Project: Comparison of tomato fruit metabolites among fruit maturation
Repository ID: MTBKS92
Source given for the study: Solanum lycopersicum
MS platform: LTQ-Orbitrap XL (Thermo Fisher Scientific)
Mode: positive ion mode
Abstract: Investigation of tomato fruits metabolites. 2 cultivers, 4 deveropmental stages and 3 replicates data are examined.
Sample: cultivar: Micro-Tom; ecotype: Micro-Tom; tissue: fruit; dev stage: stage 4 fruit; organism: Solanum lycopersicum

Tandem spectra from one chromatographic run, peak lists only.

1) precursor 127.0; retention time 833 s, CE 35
below 5% | 117.0 114.9
above 20% of base peak | 126.8

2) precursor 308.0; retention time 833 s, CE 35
above 20% of base peak | 307.7

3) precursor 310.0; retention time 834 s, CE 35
below 5% | 300.9 298.9 291.7 286.8 284.7 282.0 279.8 268.8 263.7 251.9 250.0 246.7 166.9 153.0
above 20% of base peak | 309.6

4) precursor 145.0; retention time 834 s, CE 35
below 5% | 131.9
above 20% of base peak | 144.7

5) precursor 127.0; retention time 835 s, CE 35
below 5% | 125.0 68.9
above 20% of base peak | 126.8

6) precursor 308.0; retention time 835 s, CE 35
below 5% | 290.7 289.7 287.2 280.7 279.9 278.8 269.2 267.7 266.7 265.8 250.0 247.8 232.0 217.9 203.9 179.8 108.9
above 20% of base peak | 307.6

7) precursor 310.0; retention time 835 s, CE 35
below 5% | 301.1 299.7 292.9 291.7 289.9 272.7 266.9 265.8 264.8 251.8 250.8 245.9 236.0 192.1 188.0 174.8 154.1
above 20% of base peak | 309.6

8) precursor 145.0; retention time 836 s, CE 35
above 20% of base peak | 144.6

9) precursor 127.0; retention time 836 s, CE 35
above 20% of base peak | 117.9 110.9 88.0

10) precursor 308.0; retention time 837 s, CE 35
below 5% | 299.2 290.7 289.9 286.9 281.0 280.1 278.2 261.9 248.9 247.9 240.8 236.9 228.8 226.9 219.9
above 20% of base peak | 307.6

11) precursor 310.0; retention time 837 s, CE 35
below 5% | 301.0 292.7 291.9 291.3 282.0 267.7 264.9 263.8 251.9 249.1 211.9 194.0 188.8 188.2 141.1 135.1
above 20% of base peak | 309.7

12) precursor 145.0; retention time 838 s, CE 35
above 20% of base peak | 144.7

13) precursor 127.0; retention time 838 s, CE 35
above 20% of base peak | 126.6

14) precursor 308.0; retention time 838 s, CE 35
above 20% of base peak | 307.7

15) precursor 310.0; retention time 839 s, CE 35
below 5% | 297.9 295.0 286.2 151.9
5-20% | 281.8 265.7 258.8 251.8 249.9 221.8 187.8
above 20% of base peak | 292.8 291.8 268.8 264.8 263.8 188.8

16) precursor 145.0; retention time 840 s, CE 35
above 20% of base peak | 144.7

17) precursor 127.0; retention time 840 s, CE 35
above 20% of base peak | 126.6

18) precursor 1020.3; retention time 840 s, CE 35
below 5% | 998.8 983.9 837.3 829.5 660.8 499.1 379.5
5-20% | 1015.9 1002.4 1001.5 1000.4 840.8 516.5 324.8
above 20% of base peak | 840.1 678.6 677.8

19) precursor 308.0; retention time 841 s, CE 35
below 5% | 302.0 298.8 290.8 289.8 281.8 279.8 277.1 267.7 266.8 265.7 264.8 263.0 249.8 222.8 196.9 176.9 172.9
above 20% of base peak | 307.6

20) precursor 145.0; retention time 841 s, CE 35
above 20% of base peak | 144.8

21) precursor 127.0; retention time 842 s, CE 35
above 20% of base peak | 103.9

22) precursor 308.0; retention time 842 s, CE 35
below 5% | 290.7 289.7 289.1 280.8 277.8 276.9 262.9 261.7 245.7 244.8 234.0 231.0 227.1 214.8 146.9
above 20% of base peak | 307.6

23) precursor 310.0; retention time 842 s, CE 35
below 5% | 300.9 294.9 292.9 291.8 281.8 274.7 265.0 251.9 236.9 235.9 175.9
above 20% of base peak | 309.6

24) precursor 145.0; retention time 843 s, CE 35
above 20% of base peak | 144.7

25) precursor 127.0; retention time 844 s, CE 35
above 20% of base peak | 126.6

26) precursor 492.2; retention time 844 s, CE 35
5-20% | 311.8
above 20% of base peak | 473.8 329.6

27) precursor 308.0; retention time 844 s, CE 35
below 5% | 298.7 293.9 290.9 289.8 288.2 282.2 279.9 277.9 265.7 265.1 262.9 261.9 248.8 247.8 230.8 208.8 203.9
above 20% of base peak | 307.6

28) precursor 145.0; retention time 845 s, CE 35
above 20% of base peak | 142.1 84.1

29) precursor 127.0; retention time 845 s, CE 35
above 20% of base peak | 126.6

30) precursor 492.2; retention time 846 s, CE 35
below 5% | 491.8
5-20% | 311.9
above 20% of base peak | 473.8 329.6

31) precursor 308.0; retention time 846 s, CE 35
below 5% | 298.8 295.8 292.0 279.8 272.8 262.9 261.9 253.0 250.0 244.1 235.0 217.8 208.9 204.9 156.0 143.2 138.9
above 20% of base peak | 307.6

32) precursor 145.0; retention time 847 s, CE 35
above 20% of base peak | 144.7

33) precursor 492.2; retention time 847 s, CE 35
below 5% | 491.8
5-20% | 311.8
above 20% of base peak | 473.7 329.6

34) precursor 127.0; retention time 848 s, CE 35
above 20% of base peak | 126.6

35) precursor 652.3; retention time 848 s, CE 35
below 5% | 452.8 437.1 410.7 206.9
5-20% | 652.0 616.7 472.6 471.6 436.4 435.6 418.7 368.8 248.7
above 20% of base peak | 634.7 454.5 453.8 188.7

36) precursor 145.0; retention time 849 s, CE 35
below 5% | 128.9
above 20% of base peak | 144.7

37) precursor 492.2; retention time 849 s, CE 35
5-20% | 311.8
above 20% of base peak | 473.8 329.6

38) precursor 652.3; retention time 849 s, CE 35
below 5% | 598.7 471.1 230.8 224.8 206.8
5-20% | 652.0 616.9 616.3 472.4 471.7 453.4 436.6 418.6 368.9 248.6
above 20% of base peak | 634.8 454.5 188.8

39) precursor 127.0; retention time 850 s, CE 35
above 20% of base peak | 126.7

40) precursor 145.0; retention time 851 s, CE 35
above 20% of base peak | 144.7

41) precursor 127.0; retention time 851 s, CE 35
above 20% of base peak | 114.8

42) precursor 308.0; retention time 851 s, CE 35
above 20% of base peak | 307.7

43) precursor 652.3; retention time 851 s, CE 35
below 5% | 607.1 489.9 435.9 428.4 248.6
5-20% | 634.0 616.7 598.6 472.6 471.7 453.7 436.5 418.7 368.9
above 20% of base peak | 652.0 634.8 454.6 188.9

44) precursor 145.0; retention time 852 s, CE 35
above 20% of base peak | 144.7

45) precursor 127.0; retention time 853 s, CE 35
above 20% of base peak | 126.6

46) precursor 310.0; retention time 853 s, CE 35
below 5% | 292.7 291.7 281.8 266.7 264.8 263.8 257.9 251.9 251.1 249.7 188.8 187.8 183.9
above 20% of base peak | 309.6

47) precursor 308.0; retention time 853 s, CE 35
below 5% | 290.8 279.7 277.9 272.2 265.7 261.7 248.8 247.9 240.1 236.9 235.9 235.0 214.8 203.9 196.9 191.0 169.0
above 20% of base peak | 307.6

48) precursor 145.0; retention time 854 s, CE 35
above 20% of base peak | 144.6

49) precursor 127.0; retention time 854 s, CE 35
below 5% | 96.9
above 20% of base peak | 126.6

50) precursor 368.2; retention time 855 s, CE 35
below 5% | 126.6
5-20% | 349.4 313.8 188.7
above 20% of base peak | 350.3 332.7 314.5 265.8 248.7 248.1 230.6

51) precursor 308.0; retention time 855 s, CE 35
below 5% | 289.8
above 20% of base peak | 307.7

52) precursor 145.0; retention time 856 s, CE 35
above 20% of base peak | 144.7

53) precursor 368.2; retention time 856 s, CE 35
below 5% | 188.8 126.6
5-20% | 313.8
above 20% of base peak | 350.3 332.5 314.5 265.7 248.5 230.6

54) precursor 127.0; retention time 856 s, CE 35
above 20% of base peak | 126.6

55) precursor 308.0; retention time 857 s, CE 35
below 5% | 304.7 299.7 298.9 290.7 289.8 287.8 285.7 272.9 272.1 263.8 262.8 249.0 244.8 208.1 197.9 187.8 146.0
above 20% of base peak | 307.7

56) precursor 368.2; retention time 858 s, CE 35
below 5% | 188.8
5-20% | 349.5 332.0
above 20% of base peak | 350.3 332.7 314.4 265.7 248.7 248.0 230.7

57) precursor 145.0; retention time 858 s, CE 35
below 5% | 134.0
above 20% of base peak | 144.8

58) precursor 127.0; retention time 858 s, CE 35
above 20% of base peak | 68.9

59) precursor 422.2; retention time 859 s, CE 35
below 5% | 259.7
5-20% | 421.9 404.6 403.8 206.6
above 20% of base peak | 242.6 242.0 224.6

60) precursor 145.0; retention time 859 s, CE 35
below 5% | 143.0 132.9
above 20% of base peak | 144.7

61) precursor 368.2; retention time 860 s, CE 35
below 5% | 348.9
5-20% | 313.9
above 20% of base peak | 350.2 332.5 314.6 265.7 248.7 248.0 230.6

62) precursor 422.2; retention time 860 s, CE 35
below 5% | 403.3 259.6 206.8
5-20% | 404.3 224.7
above 20% of base peak | 242.5

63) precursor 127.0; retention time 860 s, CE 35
above 20% of base peak | 126.7

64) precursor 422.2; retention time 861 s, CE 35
below 5% | 421.8 259.7 206.7
5-20% | 404.2 241.9 224.6
above 20% of base peak | 242.6

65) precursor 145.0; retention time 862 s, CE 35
above 20% of base peak | 144.6

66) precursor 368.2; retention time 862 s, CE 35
below 5% | 349.0
5-20% | 332.1 313.8
above 20% of base peak | 350.3 332.7 314.5 265.8 248.7 248.1 230.6

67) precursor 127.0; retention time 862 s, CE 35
below 5% | 108.9 103.0
above 20% of base peak | 126.7

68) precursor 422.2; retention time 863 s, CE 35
below 5% | 259.7 206.7
5-20% | 404.3 242.0 224.6
above 20% of base peak | 242.6

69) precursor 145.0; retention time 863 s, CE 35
above 20% of base peak | 144.8

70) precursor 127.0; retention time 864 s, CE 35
below 5% | 99.9
above 20% of base peak | 126.7

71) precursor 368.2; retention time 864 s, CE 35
below 5% | 368.3 246.9
5-20% | 349.5 331.9 313.8
above 20% of base peak | 350.3 332.7 314.6 265.7 248.8 248.1 230.5

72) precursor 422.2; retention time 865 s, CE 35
below 5% | 259.8 206.7
5-20% | 421.8 404.2 241.9
above 20% of base peak | 242.6 224.7

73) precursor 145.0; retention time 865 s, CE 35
above 20% of base peak | 144.6

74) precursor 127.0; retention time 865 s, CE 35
below 5% | 124.9
above 20% of base peak | 126.7
